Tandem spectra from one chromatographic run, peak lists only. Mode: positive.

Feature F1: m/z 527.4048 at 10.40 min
+++ 50-100%	527.4081
++ 10-50%	161.0548	200.8740	511.3838	524.6035	525.2283	525.2933	525.3400
+ 0-10%	133.0855	204.9927	259.1310	297.0288	350.9196	362.9716	417.2404	440.2901	484.9542	490.4619	524.5659

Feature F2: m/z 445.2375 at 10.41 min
+++ 50-100%	445.2420
++ 10-50%	399.2336	443.3025	443.3326
+ 0-10%	140.0660	167.0745	200.9509	219.1442	273.1454	281.0852	283.1541	316.0765	341.1896	343.2025	371.2396	378.9648	400.2344	426.3056	442.3987	443.2589

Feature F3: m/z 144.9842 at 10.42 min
+++ 50-100%	121.9662
++ 10-50%	131.9621	144.9820

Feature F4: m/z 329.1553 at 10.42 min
+++ 50-100%	329.1568
++ 10-50%	158.9643
+ 0-10%	184.9504	283.1532	284.1519	284.1765	286.9932	327.1809	327.2151

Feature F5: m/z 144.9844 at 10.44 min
+++ 50-100%	121.9662
++ 10-50%	131.9615	144.9821

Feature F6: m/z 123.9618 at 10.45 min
+++ 50-100%	123.9645
+ 0-10%	83.0587	107.0577

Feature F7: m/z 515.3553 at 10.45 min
+++ 50-100%	515.3531
++ 10-50%	192.9905
+ 0-10%	80.9467	84.0457	123.1193	223.1590	228.1193	231.0553	240.9715	252.9756	350.9035	374.1042	448.0237	469.3222	471.7983	485.2711	500.0590	507.8310	512.3025	512.5253	513.3405

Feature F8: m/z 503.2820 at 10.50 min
+++ 50-100%	503.2848
++ 10-50%	457.2807	458.2815	501.3383
+ 0-10%	88.0490	249.1043	341.1988	353.2238	367.1715	436.9757	500.8067

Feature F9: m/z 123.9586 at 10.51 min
+++ 50-100%	121.9633

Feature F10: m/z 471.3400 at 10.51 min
+++ 50-100%	471.3334
++ 10-50%	468.4274	469.4115
+ 0-10%	132.9843	159.1109	185.1855	257.2556	277.2195	351.1790	405.1821	409.1878

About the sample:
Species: Homo sapiens
MS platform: maXis
Study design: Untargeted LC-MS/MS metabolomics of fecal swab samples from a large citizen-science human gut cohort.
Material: feces
Extract: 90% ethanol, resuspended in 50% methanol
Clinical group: unhealthy (not otherwise specified)
Study: AmericanGut3K dataset
MassIVE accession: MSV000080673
